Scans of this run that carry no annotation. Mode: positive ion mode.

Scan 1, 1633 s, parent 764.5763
strong (>30%): 746.6495 745.8509 747.6352
medium (5-30%): 729.6278 704.6027 728.7615 690.6786 676.4341 623.5744 728.0162 688.6573 677.5067 616.5969
weak (<5%): 571.6534

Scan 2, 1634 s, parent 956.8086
strong (>30%): 938.9949 937.9382
medium (5-30%): 896.9156 920.8762 940.0527 919.8153 895.8036 478.3539 911.9371 692.8028 867.9880
weak (<5%): 718.6862 728.7467 926.9186

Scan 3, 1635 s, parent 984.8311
strong (>30%): 966.0084 966.9795
medium (5-30%): 924.9857 924.0541 968.0509 938.1262 949.0654 927.0639 718.8745 719.7456 939.9059 938.9411 505.4260 948.0695

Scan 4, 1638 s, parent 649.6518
strong (>30%): 593.3793 631.4997
medium (5-30%): 537.4210 393.3633 592.6858 239.2055 632.5066 613.7083 197.2077 267.2704 155.1761 225.1864 589.5646
weak (<5%): 211.1804

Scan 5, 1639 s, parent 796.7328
strong (>30%): 523.4994 551.5409 522.5052 550.5042 525.4855 524.4899 496.4670 778.7831 497.4791
medium (5-30%): 579.5978 779.7139 521.5102 578.5450 549.4636

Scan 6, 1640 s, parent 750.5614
strong (>30%): 732.6902 731.7676
medium (5-30%): 733.7448 714.6135 715.6429 690.6282 689.6573 663.5043 687.7365 692.7328 662.7258 661.6425 609.6918 559.5524

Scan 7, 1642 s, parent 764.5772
strong (>30%): 746.6614 745.7621
medium (5-30%): 747.7330 729.6284 704.7192 728.6810 718.5489 679.8150 689.6791 701.7514
weak (<5%): 703.0249 675.2722 736.9081 659.8619

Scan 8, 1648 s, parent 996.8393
strong (>30%): 977.9816 978.9735
medium (5-30%): 855.8395 937.0308 980.0129 854.8604 936.0456 960.9376 938.0510 960.0117 939.0090 935.1279 934.0447 950.1281

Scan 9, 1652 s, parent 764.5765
strong (>30%): 746.6330 745.7321 747.6976 704.7206
medium (5-30%): 729.6129 728.6092 703.8552 720.6416 690.1210 705.8025 701.8705 675.6612 702.8610 707.5999

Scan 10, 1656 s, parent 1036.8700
strong (>30%): 1019.0255 1018.0466
medium (5-30%): 1001.0558 772.6198 1019.9640 977.0604 979.0654 991.1028
weak (<5%): 949.0164 993.2538 1004.8046 1000.0726 995.1802 974.0161

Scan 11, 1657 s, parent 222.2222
strong (>30%): 204.2102 205.0809 152.0220 180.1334
medium (5-30%): 164.2070 124.0921 176.1531 194.1242 161.1915 150.0406 109.1445 123.0789 177.0576 165.0635

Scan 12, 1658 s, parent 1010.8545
strong (>30%): 992.9885 991.9674
medium (5-30%): 950.9641 993.9958 973.9303 949.9597 746.5381 951.9147 965.1049 974.9778 504.3494 968.1036
weak (<5%): 952.9636 936.1192

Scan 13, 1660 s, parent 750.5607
strong (>30%): 732.6337 731.6972
medium (5-30%): 733.5698 714.6924 715.7225 690.6542 663.5364 689.7106 661.4290 691.5782 713.9765 688.6552
weak (<5%): 632.7280 692.5928

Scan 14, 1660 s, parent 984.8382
strong (>30%): 966.9800 965.9310
medium (5-30%): 967.9609 924.9635 948.0521 948.9674 924.0157 938.9689 927.0700 938.0122 746.6736 942.0539 939.9185 925.9380

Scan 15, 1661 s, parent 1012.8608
strong (>30%): 993.9384 994.9711
medium (5-30%): 952.0593 747.6859 746.8343 976.9865 975.7582 504.4259 995.9225 953.0568 966.9902 950.1738 937.9617 966.0476

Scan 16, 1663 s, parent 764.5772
strong (>30%): 746.7142 745.8665 747.7148
medium (5-30%): 729.6299 728.5073 704.7087 703.6324 339.2476 648.3301 702.6397 711.6119 730.7343 669.6845 706.7411

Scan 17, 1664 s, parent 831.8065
strong (>30%): 572.5925 571.6066
medium (5-30%): 570.5609 525.5272 524.5595 523.5840 814.8353
weak (<5%): 814.1082

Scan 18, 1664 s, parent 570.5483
strong (>30%): 272.2777 225.1376
medium (5-30%): 254.2768 328.3593 299.1977 271.3362 496.6012 135.0986 149.0390 137.1519 158.2017 163.1046
weak (<5%): 207.1987 151.1764

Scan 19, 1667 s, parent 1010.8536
strong (>30%): 993.0268 992.0092
medium (5-30%): 950.9347 994.0668 950.0220 746.6880 974.2163 975.1962 952.0243 504.3004 952.9315 923.1066
weak (<5%): 965.0463 939.1256

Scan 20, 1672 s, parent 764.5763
strong (>30%): 746.6171 747.5222
medium (5-30%): 745.5659 728.7393 729.7408 704.0952 706.8265 702.6697 704.9860 616.7780 730.5861 670.0172 663.6328 659.2083

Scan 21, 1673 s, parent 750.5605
strong (>30%): 732.5867 731.6003 733.4857
medium (5-30%): 715.6267 714.6528 663.5881 690.6340 662.7213 687.6637 713.8694 661.5016 689.5743 632.5985 688.7086

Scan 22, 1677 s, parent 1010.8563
strong (>30%): 993.0035 992.0411
medium (5-30%): 951.0599 994.0065 975.0119 973.9990 950.0487 991.0182 953.0357 965.2010 964.1617 922.1367
weak (<5%): 746.5678 969.1451

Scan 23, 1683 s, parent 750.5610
strong (>30%): 732.6088 731.6257 733.6868
medium (5-30%): 663.5123 690.6772 715.7214 714.6609 687.5028 704.6121 689.7654 662.7258 688.7680 691.7402 364.3737

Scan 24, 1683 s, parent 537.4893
strong (>30%): 537.4832 95.0858 109.1016
medium (5-30%): 123.1173 225.2222 97.1014 239.2383 111.1172 137.1330 125.1330
weak (<5%): 151.1483 211.2058 165.1638 481.2155

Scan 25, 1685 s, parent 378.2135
strong (>30%): 360.3017
medium (5-30%): 318.2582 361.2500 342.2538 320.3322 123.1664 110.8932 336.2774 99.0845
weak (<5%): 279.0164 248.2104 262.2443 162.2128 332.2855

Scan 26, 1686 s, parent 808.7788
strong (>30%): 790.8016 184.0738 109.1019 252.0213 754.9144 102.1284 133.8212 605.6440 496.7979 464.3857 250.1023 178.1026 288.6935 482.2400

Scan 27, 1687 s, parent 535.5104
strong (>30%): 517.4583 461.4483
medium (5-30%): 516.5638 499.4521 443.4987 475.3944 518.4120 489.5021 447.4031 281.1594 237.2668 477.5153
weak (<5%): 123.0910 493.5806

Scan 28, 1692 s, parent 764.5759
strong (>30%): 746.6891 745.9354
medium (5-30%): 747.6818 704.6110 729.8192 728.5726 686.6743 706.1164 704.0057 727.5851 577.1828 548.5624 660.7137 648.5407

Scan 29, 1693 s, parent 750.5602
strong (>30%): 732.5712 731.5963 733.5923
medium (5-30%): 715.5445 690.6698 663.6177 714.6537 662.6262 692.6819 661.5295 689.6976 706.6971 687.8287
weak (<5%): 713.6332

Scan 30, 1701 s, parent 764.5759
strong (>30%): 102.1280
medium (5-30%): 97.0651 145.1768
weak (<5%): 111.0806 197.9655 123.0808 676.1586 570.9977 191.8054 580.9797 666.1736 184.0751 95.0854 562.9017

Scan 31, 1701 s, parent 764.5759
strong (>30%): 746.6494 745.9323 747.5312
medium (5-30%): 728.5305 704.6044 718.7924 727.5177 706.7930 690.8585 649.0791 729.6553 705.5743 730.6696 710.6983

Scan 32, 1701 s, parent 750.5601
strong (>30%): 732.7491 731.8082
medium (5-30%): 733.6415 714.6835 690.6759 715.7089 663.7000 662.9440 689.5789 713.8676 676.6270 687.6835 672.9012 741.8256

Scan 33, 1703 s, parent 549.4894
strong (>30%): 549.4841 95.0859 109.1017 97.1016 123.1174 121.1018 135.1174 111.1173
medium (5-30%): 137.1331 237.2225 149.1332 531.5215 239.2379 151.1489

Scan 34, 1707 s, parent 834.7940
strong (>30%): 109.1017 184.0740 433.9385 170.1553 123.0810 713.6607 432.8541 339.0909 579.3307 297.0764 416.8292 605.9111 391.8555 330.9112

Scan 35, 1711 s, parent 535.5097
strong (>30%): 517.4194
medium (5-30%): 281.2542 499.4254 475.4762 225.2340 295.2727 307.2747 535.5041 155.1967 518.5057 461.4444 169.1300 123.1156 237.2801

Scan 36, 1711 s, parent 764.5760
strong (>30%): 102.1280
weak (<5%): 123.1177 195.8591 97.1015 462.0562 102.0730 582.0882 163.0444 109.1018 123.0807 401.6958 96.8718 305.8704 203.1762

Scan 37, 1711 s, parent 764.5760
strong (>30%): 746.6525 745.6376 747.6287
medium (5-30%): 729.8111 728.4835 704.6965 718.5192 651.1509 659.1672 616.9639 660.7849
weak (<5%): 730.7944 646.3566 661.8539

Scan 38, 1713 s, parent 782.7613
strong (>30%): 764.7325 184.0735 123.0802 109.1009 733.0016 683.6880 770.7030 521.3561 563.4469 552.5422 172.8557 95.0855 513.7476 746.6228

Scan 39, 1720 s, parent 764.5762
strong (>30%): 746.7707 745.9357 704.5247 747.6268
medium (5-30%): 728.7745 729.7959 718.7167 730.7288 667.7905 745.1713 703.8253 706.3526 692.7719 701.6005

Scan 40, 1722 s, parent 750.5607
strong (>30%): 732.6195 731.6181 733.6105
medium (5-30%): 715.7540 662.6238 689.6326 690.7119 691.8018 692.5753 714.7779 663.5583 687.7310 704.6213 696.7011

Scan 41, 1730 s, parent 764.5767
strong (>30%): 746.6718 745.8704 747.6230
medium (5-30%): 729.6227 728.3247 704.4979 705.2562 718.6291 702.2646 706.3726 520.0178 676.6172 711.3668 755.1589

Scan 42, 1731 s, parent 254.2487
strong (>30%): 236.2267 100.1013 194.2257 196.1852
medium (5-30%): 182.2079 237.1319 137.1683 154.1797 179.1556 155.1863 208.0282 198.0956 169.1573 197.1197

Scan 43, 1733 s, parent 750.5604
strong (>30%): 732.6836 731.7481 733.6438
medium (5-30%): 714.6514 663.6230 689.7978 715.6572 690.7778 688.6755 687.5847 672.5939 673.7614 602.5594 676.6035

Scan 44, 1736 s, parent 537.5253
strong (>30%): 519.3738 281.1674 297.2441 263.2283
medium (5-30%): 169.1217 155.1431 225.1785 239.2734 501.4054 127.1132 520.2913 481.2480 183.0490 257.1970

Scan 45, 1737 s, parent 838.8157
strong (>30%): 820.7993
medium (5-30%): 821.7933 778.7262 565.6464 551.5212 820.0620 802.6643 792.6848 810.9430
weak (<5%): 781.7272 761.5958 791.4529 780.6790 796.7408

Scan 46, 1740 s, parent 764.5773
strong (>30%): 746.6732 745.6766 747.6297
medium (5-30%): 728.5962 729.5568 704.6899 686.7280 706.7427 621.5499 705.6913 730.3267 664.5653 658.6742 690.5667

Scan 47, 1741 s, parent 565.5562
strong (>30%): 547.4495
medium (5-30%): 546.5016 505.2987 548.4925 529.4489 519.3723 309.3421 281.1088 169.1478 253.2360 183.1672 239.2675 297.3115 155.0483

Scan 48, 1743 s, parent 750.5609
strong (>30%): 732.6426 731.6507
medium (5-30%): 733.6339 714.6448 690.5608 663.6170 689.6241 715.7395 520.3613 713.4649 687.7767 692.7271
weak (<5%): 675.5841 662.5939

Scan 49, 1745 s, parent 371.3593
strong (>30%): 245.2576 289.2375 259.2089 162.1305 135.1642 258.3103 353.3036 136.0941 288.2540 148.0891 235.2359 176.1268 190.1364 150.0762

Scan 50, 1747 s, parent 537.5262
strong (>30%): 519.3740
medium (5-30%): 477.3210 520.3721 501.4396 281.1469 459.4251 481.2645 449.3178 225.2571 491.5229 473.3484 479.2778 407.3698
weak (<5%): 263.2677

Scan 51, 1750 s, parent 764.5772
strong (>30%): 102.1280
weak (<5%): 109.1014 95.0855 123.1167 123.0798 677.5396 761.6866 92.1261 339.1577 601.3599 625.1935 378.2975 301.8652 227.2769

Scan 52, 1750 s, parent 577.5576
strong (>30%): 559.5794
medium (5-30%): 558.7234 541.4461 560.5156 517.5226 265.2459 503.5157 519.5056
weak (<5%): 516.8890 515.5665 135.0902 295.2522 405.4623 183.2321

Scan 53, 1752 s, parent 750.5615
strong (>30%): 732.6741 731.6666
medium (5-30%): 733.7408 714.6588 690.6420 715.6967 663.5024 662.6829 689.7227 713.7121 672.5764 687.8054 651.6742 530.7430

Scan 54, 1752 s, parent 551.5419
strong (>30%): 495.2570 533.4629
medium (5-30%): 515.4178 239.2403 532.7292 491.4315 534.4749
weak (<5%): 505.4905 297.2719 169.2073 493.3716 123.1400 155.0487 281.1639

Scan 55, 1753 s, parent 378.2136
strong (>30%): 360.2427
medium (5-30%): 318.3488 361.2977 123.0967 332.3150 342.3406 336.2093 210.2071
weak (<5%): 343.2691 321.2617 115.1554 350.4120 167.1138 99.0866

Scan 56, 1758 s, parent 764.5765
strong (>30%): 746.6411 747.5844
medium (5-30%): 745.6210 728.7195 704.6453 729.7617 710.8059 686.6907 702.7461 701.7571 703.8237 676.3198 730.3948
weak (<5%): 706.6421

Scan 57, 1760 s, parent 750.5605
strong (>30%): 732.6414 731.6405 733.6460
medium (5-30%): 690.6436 715.6361 663.6295 714.7800 687.4875 576.6109 689.6659 692.6661 676.5592 661.8342 605.7087

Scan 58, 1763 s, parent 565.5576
strong (>30%): 547.4938
medium (5-30%): 309.2165 529.4239 546.6381 253.2476 505.4442 297.2537 291.3114 548.5184 519.5239 141.0310 169.1816 155.1894 183.1620

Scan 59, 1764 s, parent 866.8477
strong (>30%): 123.0810 102.1285 109.1019 95.0859 626.7725 844.8981 409.0667 407.1797 714.1582 567.1401 779.7346 181.1450 123.1173 191.9327

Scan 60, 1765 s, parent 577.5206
strong (>30%): 577.5172 95.0858 109.1016 97.1015
medium (5-30%): 123.1173 121.1016 265.2532 135.1173 111.1172 239.2377 137.1330 149.1330 151.1487 247.2427

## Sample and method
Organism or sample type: Homo sapiens
Mass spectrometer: LTQ Orbitrap Velos
Time: 24 h
Strain: HEK293T-ACE2
Material: cells
Treatment: mock infection
Dataset: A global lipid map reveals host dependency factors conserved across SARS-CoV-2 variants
